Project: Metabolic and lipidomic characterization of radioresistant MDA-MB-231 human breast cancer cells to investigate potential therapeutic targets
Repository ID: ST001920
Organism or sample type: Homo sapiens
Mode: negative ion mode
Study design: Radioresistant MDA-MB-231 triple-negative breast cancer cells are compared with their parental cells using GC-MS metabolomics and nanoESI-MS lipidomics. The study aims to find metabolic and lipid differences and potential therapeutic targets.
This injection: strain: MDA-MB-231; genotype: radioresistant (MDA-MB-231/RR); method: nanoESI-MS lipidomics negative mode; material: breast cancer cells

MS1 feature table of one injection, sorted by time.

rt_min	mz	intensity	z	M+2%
0.61	628.2	2.0e3	-	-
0.61	1083.9	1.9e3	-	-
0.61	871.6	1.8e3	-	-
0.61	816.7	1.8e3	-	-
0.62	581.8	3.6e3	-	-
0.62	1062.4	3.0e3	1	-
0.62	549.2	2.9e3	-	-
0.62	773.7	2.4e3	-	-
0.62	623.2	2.0e3	-	-
0.62	629.2	1.8e3	-	-
0.62	555.2	1.8e3	-	-
0.62	781.7	1.8e3	1	-
0.62	1074.4	1.7e3	-	-
0.62	831.5	3.6e3	-	-
0.62	630.2	3.0e3	-	-
0.62	1014.6	2.8e3	-	-
0.62	716.6	2.7e3	-	-
0.62	783.2	2.4e3	-	-
0.62	1035.8	2.3e3	-	-
0.62	1059.4	2.3e3	-	-
0.62	1078.5	2.2e3	-	-
0.62	804.9	2.2e3	-	-
0.62	626.5	2.1e3	-	-
0.62	700.6	1.8e3	-	-
0.62	601.3	1.8e3	-	-
0.62	570.0	1.7e3	-	-
0.62	865.8	1.7e3	-	-
0.62	815.6	1.6e3	-	-
0.62	579.2	3.5e3	-	-
0.62	576.9	3.3e3	-	-
0.62	548.9	2.7e3	-	-
0.62	716.5	2.6e3	-	-
0.62	816.3	2.6e3	-	-
0.62	1088.9	2.4e3	1	-
0.62	811.3	2.2e3	-	-
0.62	522.9	2.0e3	-	-
0.62	1033.6	1.9e3	-	-
0.62	1014.2	1.9e3	-	-
0.62	732.4	1.7e3	-	-
0.62	629.3	1.4e3	-	-
0.62	606.4	3.9e3	-	-
0.62	1066.5	3.9e3	-	-
0.62	557.2	3.5e3	-	-
0.62	836.2	3.0e3	-	-
0.62	820.5	2.8e3	-	-
0.62	1061.0	2.6e3	-	-
0.62	1043.0	2.5e3	-	-
0.62	837.5	2.3e3	-	-
0.62	813.4	2.0e3	-	-
0.62	1048.5	1.9e3	-	-
0.62	1046.0	1.5e3	-	-
0.62	658.4	1.5e3	-	-
0.62	1083.4	1.4e3	-	-
0.62	632.1	4.0e3	-	-
0.62	835.9	3.2e3	-	-
0.62	749.4	2.9e3	-	-
0.62	1038.4	2.8e3	-	-
0.62	619.2	2.2e3	-	-
0.62	866.5	2.2e3	-	-
0.62	742.6	2.2e3	-	-
0.62	629.8	2.1e3	-	-
0.62	1093.3	2.0e3	-	-
0.62	1076.7	2.0e3	-	-
0.62	1072.0	1.9e3	-	-
0.62	1054.4	1.9e3	1	-
0.62	627.5	1.7e3	-	-
0.62	655.5	1.5e3	-	-
0.63	746.6	3.5e3	-	-
0.63	589.7	3.2e3	-	-
0.63	1012.4	2.7e3	-	-
0.63	838.4	2.4e3	-	-
0.63	1040.9	2.3e3	-	-
0.63	888.7	2.2e3	-	-
0.63	1096.8	2.0e3	-	-
0.63	720.5	1.9e3	-	-
0.63	657.3	1.8e3	-	-
0.63	404.1	1.5e3	-	-
0.63	1028.5	1.5e3	-	-
0.63	552.1	3.8e3	-	-
0.63	597.3	3.5e3	-	-
0.63	540.1	3.4e3	-	-
0.63	832.2	3.1e3	-	-
0.63	632.6	2.9e3	-	-
0.63	818.9	2.3e3	-	-
0.63	1026.6	1.9e3	-	-
0.63	1084.6	1.9e3	-	-
0.63	1071.8	1.5e3	-	-
0.63	834.5	3.4e3	-	-
0.63	834.0	3.3e3	-	-
0.63	804.4	3.2e3	-	-
0.63	1062.5	3.1e3	-	-
0.63	507.0	2.6e3	-	-
0.63	746.5	2.3e3	-	-
0.63	512.2	2.2e3	-	-
0.63	1059.7	2.2e3	-	-
0.63	813.8	2.0e3	-	-
0.63	1096.3	1.7e3	-	-
0.63	912.6	1.5e3	-	-
0.63	632.9	3.4e3	-	-
0.63	533.0	2.7e3	-	-
0.63	767.7	2.4e3	-	-
0.63	1077.8	2.2e3	-	-
0.63	1013.6	2.0e3	-	-
0.63	875.1	2.0e3	-	-
0.63	1050.8	1.7e3	-	-
0.63	765.3	1.6e3	-	-
0.64	593.2	3.7e3	-	-
0.64	1086.6	2.8e3	1	-
0.64	889.6	2.6e3	-	-
0.64	1090.4	2.5e3	-	-
0.64	887.1	2.5e3	-	-
0.64	1014.5	2.3e3	-	-
0.64	1037.4	2.2e3	-	-
0.64	745.7	2.1e3	-	-
0.64	1059.8	2.1e3	-	-
0.64	1046.4	1.9e3	-	-
0.64	1032.6	1.9e3	-	-
0.64	650.1	1.8e3	-	-
0.64	719.6	3.9e3	1	-
0.64	1038.7	3.5e3	1	-
0.64	648.1	2.6e3	-	-
0.64	844.2	2.5e3	-	-
0.64	1015.8	2.1e3	-	-
0.64	1063.8	2.1e3	-	-
0.64	812.4	2.0e3	-	-
0.64	655.0	1.9e3	-	-
0.64	635.8	1.5e3	-	-
0.64	864.6	3.5e3	-	-
0.64	569.2	3.3e3	-	-
0.64	639.1	3.0e3	-	-
0.64	867.5	2.6e3	-	-
0.64	549.4	2.5e3	-	-
0.64	719.1	2.3e3	-	-
0.64	604.3	2.3e3	-	-
0.64	638.0	2.0e3	-	-
0.64	1028.8	2.0e3	-	-
0.64	625.0	1.9e3	-	-
0.64	871.6	1.8e3	-	-
0.64	1072.6	1.7e3	-	-
0.64	911.4	1.6e3	-	-
0.64	1052.2	1.4e3	-	-
0.64	640.1	3.3e3	-	-
0.64	598.3	2.8e3	-	-
0.64	778.6	2.7e3	-	-
0.64	846.6	2.6e3	-	-
0.64	1060.9	2.2e3	-	-
0.64	654.5	2.2e3	-	-
0.64	1057.8	1.9e3	-	-
0.64	733.6	1.7e3	-	-
0.64	909.5	1.7e3	-	-
0.64	621.6	1.6e3	-	-
0.64	511.1	3.7e3	-	-
0.64	865.0	2.5e3	-	-
0.64	1011.9	2.2e3	-	-
0.64	1030.6	2.1e3	-	-
0.64	1056.0	2.1e3	-	-
0.64	1059.1	2.0e3	-	-
0.64	1054.6	2.0e3	-	-
0.64	637.1	2.0e3	-	-
0.64	507.2	2.0e3	-	-
0.64	1081.7	1.8e3	-	-
0.65	549.8	3.4e3	-	-
0.65	626.3	3.2e3	-	-
0.65	599.6	3.0e3	-	-
0.65	888.6	2.9e3	-	-
0.65	819.7	2.8e3	-	-
0.65	627.2	2.6e3	-	-
0.65	773.1	1.9e3	-	-
0.65	840.4	1.9e3	-	-
0.65	1050.0	1.4e3	-	-
0.65	628.1	2.8e3	-	-
0.65	1039.6	2.7e3	-	-
0.65	844.7	2.6e3	-	-
0.65	624.3	2.6e3	-	-
0.65	638.3	2.4e3	-	-
0.65	742.6	2.3e3	-	-
0.65	812.3	2.2e3	-	-
0.65	623.6	2.2e3	-	-
0.65	554.8	2.2e3	-	-
0.65	1037.0	2.0e3	-	-
0.65	830.2	1.7e3	-	-
0.65	765.6	1.5e3	-	-
0.65	833.6	3.5e3	-	-
0.65	581.5	2.8e3	-	-
0.65	832.4	2.6e3	-	-
0.65	804.9	2.3e3	-	-
0.65	656.0	2.2e3	-	-
0.65	767.4	2.2e3	-	-
0.65	723.6	2.0e3	-	-
0.65	1012.1	2.0e3	-	-
0.65	763.1	1.9e3	-	-
0.65	779.5	1.8e3	-	-
0.65	1095.2	1.8e3	-	-
0.65	1035.3	1.8e3	-	-
0.65	654.1	1.7e3	-	-
0.65	1052.7	1.6e3	-	-
0.65	620.0	1.5e3	-	-
0.65	775.6	3.8e3	-	-
0.65	776.6	3.6e3	1	-
0.65	1065.7	3.6e3	-	-
